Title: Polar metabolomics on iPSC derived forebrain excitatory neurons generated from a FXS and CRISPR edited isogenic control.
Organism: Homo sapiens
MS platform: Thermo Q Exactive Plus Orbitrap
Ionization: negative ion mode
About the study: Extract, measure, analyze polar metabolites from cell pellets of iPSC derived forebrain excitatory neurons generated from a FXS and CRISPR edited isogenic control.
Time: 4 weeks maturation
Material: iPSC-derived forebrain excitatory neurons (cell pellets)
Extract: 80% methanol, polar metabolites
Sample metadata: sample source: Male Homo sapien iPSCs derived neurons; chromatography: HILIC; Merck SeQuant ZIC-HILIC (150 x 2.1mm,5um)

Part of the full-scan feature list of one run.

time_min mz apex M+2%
2.26 87.044 7.0e5 -
2.26 143.107 6.1e5 -
2.26 556.326 3.9e5 -
2.31 234.113 2.9e5 -
2.33 199.115 7.8e5 -
2.36 91.029 1.5e6 -
2.36 242.176 1.1e6 -
2.38 267.901 4.8e5 -
2.38 269.898 4.2e5 36
2.40 307.134 4.5e5 -
2.43 398.087 6.8e6 2
2.48 285.126 5.5e5 -
2.48 149.060 3.9e5 -
2.48 171.102 3.4e5 -
2.48 215.092 3.0e5 -
2.50 129.055 7.3e6 -
2.50 213.963 7.5e5 -
2.50 115.075 3.0e5 -
2.50 556.234 3.0e5 -
2.52 162.893 7.2e6 -
2.52 283.119 4.9e5 -
2.52 917.481 2.8e5 -
2.55 135.044 7.0e6 -
2.55 185.082 3.3e5 -
2.55 201.077 2.8e5 -
2.57 116.906 2.7e7 100
2.57 120.900 9.1e6 12
2.57 148.051 1.3e6 -
2.57 121.051 1.3e6 -
2.57 136.051 9.8e5 -
2.60 160.896 8.0e6 102
2.60 132.056 3.7e6 -
2.60 109.039 3.2e6 -
2.60 83.024 3.1e6 -
2.60 164.890 2.7e6 11
2.60 91.029 2.0e6 -
2.60 81.044 1.0e6 -
2.60 150.066 9.1e5 -
2.60 222.897 7.5e5 -
2.60 224.894 7.4e5 -
2.60 136.047 6.3e5 -
2.67 398.087 6.8e6 2
2.69 166.053 9.5e5 -
2.69 171.011 5.0e5 -
2.69 180.033 4.1e5 -
2.72 149.000 3.3e5 -
2.76 142.948 3.0e5 -
2.79 140.950 4.1e5 -
2.81 166.053 9.4e5 -
2.84 204.089 8.7e5 -
2.91 166.053 9.6e5 -
2.98 115.039 2.7e5 -
3.03 222.099 5.3e5 -
3.05 194.104 3.1e5 -
3.10 126.935 1.4e6 -
3.10 166.053 9.1e5 -
3.15 94.979 7.0e5 -
3.20 128.932 1.5e7 -
3.20 82.945 5.6e6 -
3.20 84.942 3.7e6 -
3.22 86.939 1.1e6 -
3.22 82.028 7.9e5 -
3.25 121.028 3.0e6 -
3.25 135.011 3.7e5 -
3.25 354.053 6.9e5 -
3.27 82.945 2.1e7 -
3.27 84.942 1.4e7 -
3.27 131.035 1.6e6 -
3.27 91.029 1.4e6 -
3.27 127.938 1.1e6 -
3.27 93.033 5.6e5 -
3.27 93.008 5.4e5 -
3.29 106.040 1.3e7 -
3.29 107.035 6.6e6 -
3.29 353.049 3.3e6 -
3.29 132.056 3.2e6 -
3.29 86.939 2.6e6 -
3.29 121.051 1.4e6 -
3.29 162.066 6.4e5 -
3.29 225.089 4.0e5 -
3.32 126.935 5.7e7 -
3.32 128.932 3.9e7 18
3.34 82.945 2.2e7 1
3.39 82.945 1.7e7 -
3.39 106.040 9.7e6 -
3.39 136.050 6.2e5 -
3.41 130.086 4.2e5 -
3.49 166.053 1.1e6 -
3.49 134.046 4.8e5 -
3.51 136.051 8.5e5 -
3.78 80.964 4.0e5 -
3.80 133.991 3.1e5 -
3.83 137.035 4.6e5 -
3.83 134.046 4.4e5 -
3.85 168.066 1.0e6 -
3.85 150.055 2.8e5 -
3.95 106.040 1.3e7 -
3.95 109.039 2.5e6 -
3.95 83.024 2.5e6 -
3.95 91.029 1.7e6 -
3.95 120.056 1.3e6 -
3.95 134.035 1.1e6 -
3.95 92.024 1.0e6 -
3.95 105.045 1.0e6 -
3.95 82.028 1.0e6 -
3.95 82.040 7.2e5 -
3.95 81.044 6.8e5 -
3.95 174.077 2.9e5 -
3.95 117.020 2.8e5 -
3.97 94.979 7.8e5 -
4.09 166.053 1.3e6 -
4.09 118.903 9.9e5 -
4.09 468.130 6.7e5 -
4.09 146.965 5.7e5 -
4.09 160.896 3.1e5 -
4.16 106.040 9.0e6 -
4.19 116.071 2.9e5 -
4.24 134.035 1.0e6 -
4.24 110.035 5.0e5 -
4.26 92.974 3.6e6 -
4.26 91.029 1.6e6 -
4.31 134.046 4.3e5 -
4.36 122.035 8.2e5 -
4.36 107.043 6.1e5 -
4.38 92.974 1.4e7 -
4.38 94.971 5.4e6 -
4.43 93.977 3.7e5 -
4.48 110.975 1.4e6 -
4.50 92.974 1.4e7 -
4.53 75.007 9.4e5 -
4.55 114.055 2.0e6 -
4.57 219.106 8.0e5 -
4.62 218.103 8.1e6 -
4.69 106.040 8.9e6 -
4.74 82.953 5.1e5 -
4.77 166.053 1.0e6 -
4.91 93.033 5.1e5 -
4.93 106.040 8.1e6 -
4.93 91.029 1.3e6 -
4.93 134.035 8.0e5 -
4.93 190.072 4.0e5 -
4.93 169.097 3.8e5 -
4.96 237.124 9.3e5 -
4.96 148.051 8.9e5 -
4.98 164.071 3.6e7 -
4.98 94.989 1.7e6 -
4.98 147.044 1.6e6 -
5.01 351.133 6.6e5 2
5.03 249.049 3.1e5 -
5.08 206.049 3.0e5 -
5.10 134.035 9.1e5 -
5.13 166.053 1.0e6 -
5.17 89.023 2.8e6 -
5.20 160.061 3.8e5 -
5.27 166.053 1.1e6 -
5.32 90.026 3.4e5 -
5.37 89.023 1.0e7 -
5.37 91.029 1.1e6 -
5.42 89.023 7.9e6 -
5.44 146.965 2.0e6 -
5.49 121.051 8.6e5 -
5.49 209.949 7.0e5 14
5.52 322.069 5.1e5 4
5.54 134.046 3.3e5 -
5.54 110.071 2.9e5 -
5.58 154.061 4.0e5 -
5.61 196.072 1.5e7 -
5.63 91.029 9.9e5 -
5.63 131.090 7.1e5 -
5.63 121.051 6.9e5 -
5.63 93.033 5.0e5 -
5.63 82.040 3.9e5 -
5.65 83.024 1.3e6 -
5.65 94.979 1.3e6 -
5.65 134.035 5.9e5 -
5.73 106.040 9.4e6 -
5.73 130.040 8.3e5 -
5.73 117.020 2.7e5 -
5.75 237.091 1.2e8 5
5.75 109.039 1.9e6 -
5.75 122.975 8.6e5 -
5.75 136.051 7.2e5 -
5.75 79.955 7.1e5 -
5.75 82.028 7.1e5 -
5.75 235.076 2.8e5 88
5.77 130.086 4.3e7 -
5.77 89.023 1.1e6 -
5.77 238.089 7.1e5 -
5.78 475.191 5.5e6 8
5.78 259.074 6.2e5 -
5.78 240.090 4.8e5 -
5.80 128.034 5.1e6 -
5.80 434.172 5.0e6 4
5.80 237.079 1.0e6 -
5.80 237.101 4.9e5 -
5.82 130.091 4.3e5 -
5.84 131.090 3.1e6 -
5.84 130.081 3.3e5 -
5.84 129.038 3.0e5 -
5.87 93.033 5.6e5 -
